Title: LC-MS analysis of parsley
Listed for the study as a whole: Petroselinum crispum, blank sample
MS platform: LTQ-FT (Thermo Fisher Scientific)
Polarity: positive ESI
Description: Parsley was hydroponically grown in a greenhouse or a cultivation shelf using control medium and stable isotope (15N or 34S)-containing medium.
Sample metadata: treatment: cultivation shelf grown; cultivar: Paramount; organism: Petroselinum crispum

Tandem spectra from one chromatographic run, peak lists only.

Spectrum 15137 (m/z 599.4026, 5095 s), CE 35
mz,intensity
221.0774,283
233.1335,102
299.0904,78
307.3718,79
391.3732,131
427.3459,104
507.4395,792
563.6180,164
580.7906,164
581.6251,999

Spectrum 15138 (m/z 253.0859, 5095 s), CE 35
mz,intensity
128.9520,169
151.0879,999
194.9483,100
197.1143,675
210.1467,127
211.1707,164
217.1850,87
225.1602,250
235.1227,628
238.0569,295

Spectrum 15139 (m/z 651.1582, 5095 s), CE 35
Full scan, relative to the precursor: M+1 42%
mz,intensity
271.0768,999
272.1678,170
433.0942,54
475.1486,34
519.1677,599
520.2036,160
565.1339,60
566.1478,26
607.1263,22
633.6924,73

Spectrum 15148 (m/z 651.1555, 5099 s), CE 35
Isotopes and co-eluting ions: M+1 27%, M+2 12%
mz,intensity
271.0717,999
403.2435,24
433.1439,53
475.1265,36
519.2053,677
565.1888,65
632.4959,27
633.2834,22

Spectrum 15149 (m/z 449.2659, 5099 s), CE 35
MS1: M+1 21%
mz,intensity
169.0566,71
244.8188,58
263.3141,101
337.2859,999
389.0922,54
403.3308,42
413.3365,57
430.4944,170
431.2104,705
439.7346,44

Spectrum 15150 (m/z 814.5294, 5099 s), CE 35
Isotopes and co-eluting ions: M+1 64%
mz,intensity
302.0904,514
317.0745,302
413.4716,353
453.2874,443
532.3519,298
533.6947,360
588.7633,654
597.4352,291
742.4623,377
796.5255,999

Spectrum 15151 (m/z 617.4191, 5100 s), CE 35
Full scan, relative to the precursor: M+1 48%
mz,intensity
221.1978,225
391.2415,201
397.3685,108
425.4190,116
519.4037,112
537.5362,225
581.0753,109
581.7943,108
598.5137,318
599.4306,999

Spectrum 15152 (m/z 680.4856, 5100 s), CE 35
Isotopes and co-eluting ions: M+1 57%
mz,intensity
301.1105,431
520.5278,232
602.8033,327
618.4352,271
620.4755,964
621.4863,517
626.2209,299
636.5281,247
661.7121,937
662.5124,999

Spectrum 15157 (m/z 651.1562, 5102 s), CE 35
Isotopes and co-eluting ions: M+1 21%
mz,intensity
271.0960,999
403.1896,21
433.0825,52
475.2445,31
501.3162,21
519.1252,578
565.1571,39
632.4239,36
633.2530,26

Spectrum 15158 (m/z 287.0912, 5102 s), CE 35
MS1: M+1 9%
mz,intensity
201.0233,54
202.1390,86
202.9956,999
215.0726,24

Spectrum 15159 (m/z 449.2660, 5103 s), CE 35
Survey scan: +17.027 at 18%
mz,intensity
168.9715,83
337.2663,999
391.4523,64
402.8159,42
413.2670,94
421.2281,40
430.5206,178
431.2930,609
439.4123,38
440.1595,48

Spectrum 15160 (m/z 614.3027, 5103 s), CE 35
mz,intensity
407.3004,179
418.3290,237
440.0630,145
515.6196,153
564.6572,151
567.8675,197
577.3971,182
585.6801,191
595.4498,999
596.5488,669

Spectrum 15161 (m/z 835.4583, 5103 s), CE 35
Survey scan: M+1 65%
mz,intensity
421.7711,387
507.2495,440
511.4384,305
541.0938,319
585.4021,384
664.0112,521
666.8144,310
688.4816,321
817.3309,999
819.4340,318

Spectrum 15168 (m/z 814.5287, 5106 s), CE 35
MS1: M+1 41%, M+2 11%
mz,intensity
519.6573,199
632.3853,137
652.5671,223
716.6088,149
717.9863,175
768.5213,185
771.0513,139
791.1872,177
796.5848,999
799.4963,176

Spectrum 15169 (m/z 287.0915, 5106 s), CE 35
mz,intensity
201.0695,50
202.2384,101
203.0154,999
215.0033,23

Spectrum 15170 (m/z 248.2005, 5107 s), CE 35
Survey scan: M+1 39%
mz,intensity
104.9563,519
122.0745,999
207.0531,26

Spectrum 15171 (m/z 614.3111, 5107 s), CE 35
mz,intensity
313.1518,253
539.4156,190
555.4700,197
567.6152,351
570.4800,344
581.8293,298
595.5086,999
596.4953,455
597.5291,210
605.1912,211

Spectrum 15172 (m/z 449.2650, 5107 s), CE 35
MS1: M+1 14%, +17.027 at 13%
mz,intensity
169.0185,92
263.3220,38
337.3733,999
349.3368,31
351.1216,38
362.8992,32
375.3825,42
417.3304,34
431.0687,839
432.0954,33

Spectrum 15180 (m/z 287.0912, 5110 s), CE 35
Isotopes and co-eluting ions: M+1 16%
mz,intensity
201.0256,48
202.1004,74
203.0061,999
215.0846,24

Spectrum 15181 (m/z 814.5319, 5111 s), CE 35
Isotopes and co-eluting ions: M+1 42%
mz,intensity
505.3944,182
508.4087,159
533.4180,204
650.5825,309
652.2927,254
699.4110,233
740.1024,176
795.7541,423
796.6015,999
798.7635,157

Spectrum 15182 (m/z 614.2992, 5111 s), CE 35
mz,intensity
418.2712,155
515.1983,158
539.4530,132
552.3390,120
553.4351,171
554.5779,131
555.7943,149
568.4732,182
595.3652,999
596.3452,607

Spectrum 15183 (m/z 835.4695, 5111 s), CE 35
mz,intensity
578.2761,405
585.4463,455
635.3253,460
694.6925,373
737.7849,612
765.5374,651
783.6878,384
790.8552,603
817.6688,999
826.0353,552

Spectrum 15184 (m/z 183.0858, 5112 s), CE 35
mz,intensity
68.9745,37
99.0215,31
110.9977,39
123.0596,55
129.0341,109
137.1029,23
141.9095,93
146.9759,614
155.0094,29
164.9379,999

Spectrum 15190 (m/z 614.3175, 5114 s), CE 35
mz,intensity
365.4172,116
377.1180,151
393.4514,152
539.2041,227
568.0280,237
577.5953,250
595.5139,999
596.4203,915
597.3964,192
604.8428,121

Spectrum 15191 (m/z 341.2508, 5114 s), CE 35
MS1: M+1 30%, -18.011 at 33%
mz,intensity
121.0259,47
135.0462,58
149.1238,35
157.0970,22
173.2136,26
231.2184,51
243.1233,29
247.3077,90
305.3542,38
323.3206,999

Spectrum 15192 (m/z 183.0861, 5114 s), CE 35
mz,intensity
69.0370,37
98.9700,30
111.0633,34
123.0428,36
128.9575,99
137.0952,33
141.9892,63
147.0311,618
155.0605,21
164.9576,999

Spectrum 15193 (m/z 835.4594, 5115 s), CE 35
mz,intensity
525.3497,381
584.6862,531
635.3417,494
721.3774,380
743.7371,395
746.3641,315
773.6474,330
789.9023,340
799.4112,467
817.4434,999

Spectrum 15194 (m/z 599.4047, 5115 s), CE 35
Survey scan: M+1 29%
mz,intensity
221.1135,279
506.8040,187
507.4359,627
539.4082,204
553.4732,140
563.4172,190
566.4929,380
567.4268,130
580.3998,132
581.5726,999

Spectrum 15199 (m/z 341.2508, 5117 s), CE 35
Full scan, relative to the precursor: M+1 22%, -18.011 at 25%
mz,intensity
121.0498,37
135.0159,63
149.1373,30
231.1335,39
243.1937,29
245.2325,25
247.2714,60
299.1332,32
305.3327,32
323.2233,999

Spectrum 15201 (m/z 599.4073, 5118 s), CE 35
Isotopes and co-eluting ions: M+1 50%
mz,intensity
221.0973,420
327.3281,106
419.3333,156
507.3568,999
525.4326,219
539.2709,235
566.3609,727
567.4572,231
580.6967,340
581.6108,765

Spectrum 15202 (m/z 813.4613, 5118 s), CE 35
mz,intensity
311.2198,332
541.8585,551
590.8026,414
641.0291,316
649.7944,308
650.6138,501
685.0483,322
727.1995,370
755.3510,435
795.4336,999

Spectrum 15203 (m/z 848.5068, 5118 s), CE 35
mz,intensity
308.2809,203
484.8396,124
506.5665,166
592.4339,246
615.6158,181
622.6736,999
633.4642,262
802.0266,206
830.1201,656
831.0032,180

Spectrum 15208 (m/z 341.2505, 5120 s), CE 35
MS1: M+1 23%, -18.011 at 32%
mz,intensity
121.0840,41
135.0908,69
149.0902,29
157.0369,25
231.1689,41
243.1767,47
247.2288,85
299.3273,31
305.3066,28
323.2558,999

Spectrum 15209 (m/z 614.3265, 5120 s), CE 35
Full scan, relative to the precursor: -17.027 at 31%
mz,intensity
411.0355,164
435.4126,244
459.3238,180
567.7299,157
568.5805,195
572.1976,217
577.6541,234
582.9139,205
595.5208,807
596.5765,999

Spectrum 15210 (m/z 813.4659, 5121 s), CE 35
mz,intensity
327.1142,201
462.5674,183
477.0799,137
541.4295,139
586.2582,139
639.7863,165
647.5309,223
649.4787,228
795.3160,999
795.9896,143

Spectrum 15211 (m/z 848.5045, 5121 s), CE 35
mz,intensity
308.0452,117
489.2005,100
539.2997,207
587.6287,122
592.4203,183
597.3717,113
622.6617,999
734.9661,99
812.5406,156
830.2525,502

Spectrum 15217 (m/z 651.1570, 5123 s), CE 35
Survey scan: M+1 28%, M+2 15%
mz,intensity
271.0656,999
433.0372,54
475.1516,41
519.2490,615
565.1643,48
632.6479,33
633.4914,45

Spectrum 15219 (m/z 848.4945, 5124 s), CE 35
mz,intensity
489.4001,179
598.2068,197
622.6943,853
675.7851,196
795.5031,225
815.6115,423
816.3794,471
817.6645,245
829.8018,576
830.6398,999

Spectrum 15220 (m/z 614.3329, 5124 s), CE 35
mz,intensity
367.2096,145
424.8502,144
465.2422,179
479.3235,153
492.5461,168
516.3055,152
521.2421,176
581.4074,215
595.4178,999
596.3725,919

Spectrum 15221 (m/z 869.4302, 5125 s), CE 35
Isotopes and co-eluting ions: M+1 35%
mz,intensity
559.4964,111
591.4658,219
626.1400,120
697.4543,999
735.3487,125
771.5005,230
823.6379,220
832.8659,129
850.5173,263
851.4693,482

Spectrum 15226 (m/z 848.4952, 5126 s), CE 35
mz,intensity
489.4742,281
507.1111,313
622.6989,999
733.4962,191
764.7028,176
794.4631,158
803.6388,271
805.7299,186
816.6671,294
830.1701,977

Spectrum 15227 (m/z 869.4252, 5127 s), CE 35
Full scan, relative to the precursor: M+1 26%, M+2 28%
mz,intensity
539.3540,180
591.2880,251
682.6609,194
697.4362,999
734.5274,182
783.1413,165
832.8351,277
842.6504,284
850.3546,441
851.4084,322

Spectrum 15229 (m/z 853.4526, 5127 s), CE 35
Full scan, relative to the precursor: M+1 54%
mz,intensity
519.5053,72
575.3279,258
681.4565,999
682.3572,44
691.5302,74

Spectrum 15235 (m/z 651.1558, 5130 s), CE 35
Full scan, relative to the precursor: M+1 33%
mz,intensity
271.0831,999
403.2011,22
433.1676,57
475.1578,31
519.2378,618
565.1337,65
632.6166,38
633.5934,32

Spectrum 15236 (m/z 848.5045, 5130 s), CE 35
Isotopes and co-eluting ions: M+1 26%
mz,intensity
313.1689,255
489.3032,552
491.4955,346
538.2807,390
622.6989,999
633.6326,550
705.7264,237
811.8497,467
829.5723,439
830.4276,568

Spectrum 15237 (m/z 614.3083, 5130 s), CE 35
mz,intensity
435.3790,366
538.5820,259
539.4778,224
567.4030,202
568.1107,343
577.7233,301
586.7980,262
595.4305,856
596.3151,999
598.1545,219

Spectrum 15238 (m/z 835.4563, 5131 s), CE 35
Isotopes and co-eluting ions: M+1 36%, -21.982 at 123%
mz,intensity
507.2622,514
560.3656,306
585.0985,568
659.6626,419
660.7150,726
694.5797,446
716.4523,466
791.6897,430
816.6669,473
817.6675,999

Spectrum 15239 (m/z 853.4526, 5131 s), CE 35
mz,intensity
413.3488,35
519.5259,40
575.3886,296
681.4274,999
682.3681,47
691.5526,78
835.5334,22

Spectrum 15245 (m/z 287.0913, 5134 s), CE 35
mz,intensity
200.9924,49
202.0939,77
203.0242,999
215.0791,31
258.2167,22

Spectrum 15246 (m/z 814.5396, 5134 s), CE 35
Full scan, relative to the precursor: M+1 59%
mz,intensity
472.3131,241
505.3672,830
523.3063,253
551.4752,163
570.8756,182
596.9708,203
673.7280,185
778.5593,227
796.1614,999
796.8331,215

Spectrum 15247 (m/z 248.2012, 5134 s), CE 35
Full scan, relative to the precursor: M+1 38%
mz,intensity
104.9610,486
121.9847,999

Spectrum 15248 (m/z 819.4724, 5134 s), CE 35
mz,intensity
351.2689,107
491.3186,999
492.3795,30
568.8237,27
569.4959,425
570.4073,22
675.5114,34
749.5626,32
801.5471,38

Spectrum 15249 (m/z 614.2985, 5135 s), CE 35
mz,intensity
293.2092,182
349.2250,171
479.3624,198
483.3696,150
511.7480,188
549.0263,188
568.1512,614
595.4576,999
596.3644,862
597.2592,253

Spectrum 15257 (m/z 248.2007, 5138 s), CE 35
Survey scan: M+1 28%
mz,intensity
104.9803,491
121.9976,999

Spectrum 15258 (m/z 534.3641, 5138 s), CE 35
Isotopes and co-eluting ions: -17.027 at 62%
mz,intensity
263.2499,240
355.0748,712
384.3852,213
473.5225,306
498.2528,262
499.3209,999
507.2874,294
515.7767,538
516.3902,812
517.3315,443

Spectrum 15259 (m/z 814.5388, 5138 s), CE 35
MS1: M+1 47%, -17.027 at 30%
mz,intensity
505.2706,999
507.3337,545
551.4724,387
673.4039,334
723.2808,370
740.6346,394
743.5634,529
782.5225,343
795.9570,424
796.5921,941

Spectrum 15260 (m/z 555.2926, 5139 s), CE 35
mz,intensity
379.0599,93
389.3311,95
407.3520,52
481.0303,57
481.8509,131
505.1729,59
509.5583,95
519.0453,91
536.5520,999
537.4830,650

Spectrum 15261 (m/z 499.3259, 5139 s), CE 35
mz,intensity
245.0808,152
263.2069,183
335.1575,109
337.3691,999
353.3630,127
371.3682,248
389.2648,106
445.4903,451
463.5265,286
481.2455,654

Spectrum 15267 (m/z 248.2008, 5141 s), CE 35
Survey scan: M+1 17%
mz,intensity
105.0016,469
122.0175,999

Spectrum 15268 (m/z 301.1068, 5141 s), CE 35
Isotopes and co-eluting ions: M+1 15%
mz,intensity
233.0285,999
286.0910,36

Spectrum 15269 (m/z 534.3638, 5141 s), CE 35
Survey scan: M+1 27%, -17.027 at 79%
mz,intensity
337.3470,118
355.1834,517
384.3976,131
490.6803,155
498.8976,280
499.5012,552
515.4283,183
516.4611,999
517.4153,139
524.8788,93

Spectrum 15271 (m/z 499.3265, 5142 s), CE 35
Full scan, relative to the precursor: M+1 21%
mz,intensity
263.2707,125
317.3722,94
337.3260,999
353.4006,119
371.4082,223
407.3227,76
427.4322,85
445.3793,425
463.3666,241
481.3723,489

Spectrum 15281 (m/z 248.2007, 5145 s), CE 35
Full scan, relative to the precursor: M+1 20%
mz,intensity
104.9660,476
121.9752,999

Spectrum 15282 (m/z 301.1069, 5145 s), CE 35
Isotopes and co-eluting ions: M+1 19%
mz,intensity
233.0302,999

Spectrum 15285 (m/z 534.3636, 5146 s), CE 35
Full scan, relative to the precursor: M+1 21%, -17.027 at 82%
mz,intensity
337.2206,137
355.2442,607
395.2088,94
473.3079,119
488.1612,135
498.6625,218
499.4462,999
515.9146,427
516.6049,469
517.5370,169

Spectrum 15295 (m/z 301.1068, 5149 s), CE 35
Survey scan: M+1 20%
mz,intensity
232.9938,999

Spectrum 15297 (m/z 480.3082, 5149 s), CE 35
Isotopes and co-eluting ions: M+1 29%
mz,intensity
339.3135,699
419.1252,75
462.2020,999

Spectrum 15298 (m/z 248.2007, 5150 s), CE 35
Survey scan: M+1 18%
mz,intensity
104.9801,474
106.0118,155
121.9792,999
122.9718,336

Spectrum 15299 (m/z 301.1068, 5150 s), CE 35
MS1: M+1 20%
mz,intensity
233.0167,999
234.0331,175

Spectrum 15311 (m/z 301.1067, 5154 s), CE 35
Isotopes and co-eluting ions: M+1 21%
mz,intensity
233.0653,999
234.0362,290

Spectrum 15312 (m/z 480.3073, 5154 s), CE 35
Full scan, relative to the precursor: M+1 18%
mz,intensity
339.4097,826
419.1673,79
462.2083,999

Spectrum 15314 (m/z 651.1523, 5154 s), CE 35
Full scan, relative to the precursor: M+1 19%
mz,intensity
271.0795,999
433.1429,60
475.1583,28
491.3416,21
492.3293,75
501.2085,39
519.1213,591
564.9891,43
632.6505,38
633.4352,48

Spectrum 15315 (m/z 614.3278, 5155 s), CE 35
mz,intensity
464.3425,189
505.2960,90
526.2252,79
544.3768,245
545.4294,999
546.5369,274
554.3743,79
573.1489,110
595.4039,200
596.5106,201

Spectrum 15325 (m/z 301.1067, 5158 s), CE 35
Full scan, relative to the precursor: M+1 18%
mz,intensity
233.0536,999
234.0179,364

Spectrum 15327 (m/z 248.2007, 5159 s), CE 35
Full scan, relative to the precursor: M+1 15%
mz,intensity
104.9996,467
106.0423,119
122.0190,999
123.0196,252

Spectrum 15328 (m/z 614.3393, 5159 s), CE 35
mz,intensity
463.2735,86
464.1437,78
544.4212,220
545.4650,999
546.5312,203
573.1295,128
578.6655,97
579.5489,63
595.5592,171
596.5922,159

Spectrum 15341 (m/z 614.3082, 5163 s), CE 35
mz,intensity
311.3881,70
463.3849,237
544.4125,337
545.4630,999
546.4280,305
554.2994,63
572.9224,100
595.5107,306
596.5239,197
597.4991,77

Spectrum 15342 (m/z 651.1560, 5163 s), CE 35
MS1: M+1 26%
mz,intensity
271.1458,999
433.2209,68
475.1899,29
491.3026,45
492.4088,152
500.6620,26
519.2177,599
565.1964,44
632.5222,50
633.5861,41

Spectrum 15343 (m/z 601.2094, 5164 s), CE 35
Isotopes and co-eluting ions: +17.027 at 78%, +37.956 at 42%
mz,intensity
220.9784,382
222.0762,148
239.1416,154
450.6818,162
451.4780,155
507.3948,192
508.3930,551
564.5658,163
582.5572,999
583.5897,505

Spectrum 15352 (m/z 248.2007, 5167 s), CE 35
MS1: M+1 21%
mz,intensity
104.9706,461
121.9791,999

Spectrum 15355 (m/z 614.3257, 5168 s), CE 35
mz,intensity
311.3315,113
463.8519,140
544.3676,240
545.4881,999
546.5069,631
568.1227,104
572.3600,121
573.1074,187
595.4681,600
596.3061,300

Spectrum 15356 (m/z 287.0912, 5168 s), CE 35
mz,intensity
201.0587,48
202.2229,107
203.0228,999
215.0070,37

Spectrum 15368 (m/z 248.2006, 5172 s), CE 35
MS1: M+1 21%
mz,intensity
104.9732,491
121.9899,999

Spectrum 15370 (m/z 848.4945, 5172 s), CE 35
mz,intensity
369.4517,219
489.4375,331
497.3369,226
519.5804,240
802.5007,311
812.7639,385
813.6335,196
829.6967,694
830.4067,999
831.5550,340

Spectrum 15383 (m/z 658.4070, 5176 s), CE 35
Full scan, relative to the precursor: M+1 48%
mz,intensity
337.3812,155
431.4927,75
517.5086,999
560.5381,26
615.3662,120
639.7795,33
640.5433,554

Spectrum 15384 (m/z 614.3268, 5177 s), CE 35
mz,intensity
407.2399,198
521.4925,214
544.5095,265
545.4994,754
546.5446,374
573.1158,234
578.5534,194
581.3102,216
595.4818,999
596.4798,554

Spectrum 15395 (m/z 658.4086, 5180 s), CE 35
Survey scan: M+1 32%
mz,intensity
306.2792,94
337.3699,182
431.4139,55
517.4431,999
560.6168,24
615.3818,150
639.5607,30
640.5463,571

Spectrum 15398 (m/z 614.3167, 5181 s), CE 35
mz,intensity
371.8162,309
389.4149,195
426.1635,248
479.2132,312
525.6216,213
545.3792,691
553.3073,588
554.4087,230
595.4376,999
596.3768,754

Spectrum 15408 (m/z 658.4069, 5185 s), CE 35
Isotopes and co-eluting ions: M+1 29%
mz,intensity
306.3660,77
337.3340,154
431.3746,66
517.4940,999
615.3200,106
640.5307,539

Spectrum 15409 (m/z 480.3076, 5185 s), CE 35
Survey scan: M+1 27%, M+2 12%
mz,intensity
289.2187,20
339.3981,800
419.2032,102
462.2470,999

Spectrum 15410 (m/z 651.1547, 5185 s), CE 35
mz,intensity
271.1772,999
373.2952,46
433.0903,57
475.2446,30
492.4520,31
501.1761,26
519.1541,643
565.1220,67
632.5566,37
633.4276,25

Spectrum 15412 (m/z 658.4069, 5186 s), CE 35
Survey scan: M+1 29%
mz,intensity
306.3467,119
337.3049,191
338.4011,77
431.3564,63
517.3823,999
518.5074,631
615.3602,194
616.3421,73
640.5240,538
641.4399,401

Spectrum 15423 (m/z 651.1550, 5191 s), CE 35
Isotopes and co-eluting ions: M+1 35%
mz,intensity
271.0674,999
373.3495,21
433.0754,45
475.2255,47
519.2021,649
565.1923,41
632.5955,30
633.5984,29

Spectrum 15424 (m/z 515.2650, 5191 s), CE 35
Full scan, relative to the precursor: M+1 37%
mz,intensity
343.0950,35
365.1437,40
367.3491,49
385.2141,999
403.4344,50
429.3624,27
487.3983,38
494.7791,38
496.3677,71
497.3867,160

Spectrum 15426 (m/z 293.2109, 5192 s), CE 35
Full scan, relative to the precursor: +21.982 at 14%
mz,intensity
125.0250,29
149.1473,32
177.1974,36
209.1118,31
219.2070,163
229.2181,31
239.2010,29
247.2053,54
257.2538,69
275.2903,999

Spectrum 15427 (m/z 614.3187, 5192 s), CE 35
mz,intensity
376.1815,290
479.2835,292
483.2932,231
532.2521,177
545.4863,172
568.2314,245
570.4982,202
577.3473,185
595.4095,999
596.2911,383

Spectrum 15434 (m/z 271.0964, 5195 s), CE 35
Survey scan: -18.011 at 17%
mz,intensity
203.0224,999

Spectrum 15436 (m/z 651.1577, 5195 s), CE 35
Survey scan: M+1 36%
mz,intensity
271.0695,999
433.1282,70
475.1224,24
519.1533,575
565.2420,54
633.4830,26

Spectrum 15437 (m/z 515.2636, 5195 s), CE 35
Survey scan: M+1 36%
mz,intensity
325.2240,32
331.2296,77
367.3586,40
374.4557,42
379.7914,38
385.2433,999
479.3144,47
487.3775,51
488.2686,33
497.4791,292

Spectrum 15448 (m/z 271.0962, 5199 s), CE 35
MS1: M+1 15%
mz,intensity
203.0233,999

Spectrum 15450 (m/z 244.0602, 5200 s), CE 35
mz,intensity
173.1940,159
186.1187,171
186.9979,214
188.1734,257
199.8239,149
216.0856,333
223.2057,170
226.0443,999
229.1431,178
232.8772,260

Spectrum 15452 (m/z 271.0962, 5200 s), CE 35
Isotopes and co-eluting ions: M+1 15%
mz,intensity
203.0251,457
204.0072,999

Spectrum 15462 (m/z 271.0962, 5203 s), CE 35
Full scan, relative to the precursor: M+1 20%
mz,intensity
202.9899,999

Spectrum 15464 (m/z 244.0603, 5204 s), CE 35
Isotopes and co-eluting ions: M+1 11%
mz,intensity
173.0825,285
186.0719,588
186.8905,243
188.1525,337
202.2130,510
214.2178,446
215.1571,337
216.0730,625
226.1465,999
227.1232,265

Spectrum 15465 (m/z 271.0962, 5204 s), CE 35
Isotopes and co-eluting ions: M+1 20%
mz,intensity
203.0072,435
204.0106,999

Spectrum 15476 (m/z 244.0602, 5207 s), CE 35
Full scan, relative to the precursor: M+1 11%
mz,intensity
129.1218,197
170.1412,233
187.1355,252
202.1826,269
202.8227,331
216.0789,651
223.1018,224
226.0677,999
229.1405,631
232.0258,452

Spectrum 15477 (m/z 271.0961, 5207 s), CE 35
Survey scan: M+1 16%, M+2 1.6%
mz,intensity
203.0151,471
204.0108,999

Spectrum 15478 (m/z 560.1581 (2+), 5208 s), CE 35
mz,intensity
323.1509,127
357.0250,110
391.2075,206
425.1055,218
458.1071,67
491.9861,306
492.7014,46
525.5812,114
526.1857,999
781.1147,98

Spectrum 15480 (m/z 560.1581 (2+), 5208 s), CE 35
mz,intensity
203.0136,64
323.2249,170
356.9763,138
391.1959,216
425.1677,296
458.1465,59
492.1744,428
526.0724,999
526.7122,521
781.0430,92

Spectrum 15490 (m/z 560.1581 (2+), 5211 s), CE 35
mz,intensity
203.0689,37
323.1207,101
357.0289,91
365.6537,34
391.1559,156
425.0423,168
433.6606,35
492.1349,253
526.0962,999
781.1076,67

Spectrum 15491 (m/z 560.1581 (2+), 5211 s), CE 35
mz,intensity
203.0901,40
323.0701,70
357.1830,85
391.1779,175
399.7879,51
425.0080,151
492.0342,162
492.6827,66
526.2131,999
781.0628,51

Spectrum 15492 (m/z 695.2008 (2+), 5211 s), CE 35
mz,intensity
315.1370,65
357.3475,61
493.3582,64
559.9797,202
561.7346,63
596.5717,139
663.4032,999
676.6196,265
677.5491,282
685.7292,87

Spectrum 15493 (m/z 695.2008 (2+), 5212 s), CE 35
mz,intensity
560.1193,999
664.4114,30

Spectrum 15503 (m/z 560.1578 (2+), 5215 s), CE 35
mz,intensity
203.0561,45
323.1211,115
357.0314,93
391.1781,164
399.7488,34
424.9806,173
458.0093,35
492.1314,325
526.1035,999
781.1782,72

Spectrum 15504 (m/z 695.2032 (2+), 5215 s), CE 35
mz,intensity
493.5114,139
506.9073,78
520.8203,88
532.6646,136
597.5897,96
648.8522,140
663.4091,999
672.5107,74
676.5956,242
677.5180,218

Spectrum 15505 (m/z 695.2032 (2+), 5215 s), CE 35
mz,intensity
525.9396,29
560.0992,999
560.8409,33

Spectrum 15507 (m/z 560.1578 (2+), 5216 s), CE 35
mz,intensity
203.0835,57
323.2363,137
357.2048,148
391.1580,270
399.6246,52
425.1856,249
492.2547,379
526.0347,999
526.7327,550
781.0539,99

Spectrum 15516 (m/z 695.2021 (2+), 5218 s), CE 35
mz,intensity
407.4070,76
520.6209,75
596.2083,89
627.0551,128
634.4567,76
637.4058,75
651.8803,120
663.4516,999
676.4843,260
677.3992,144
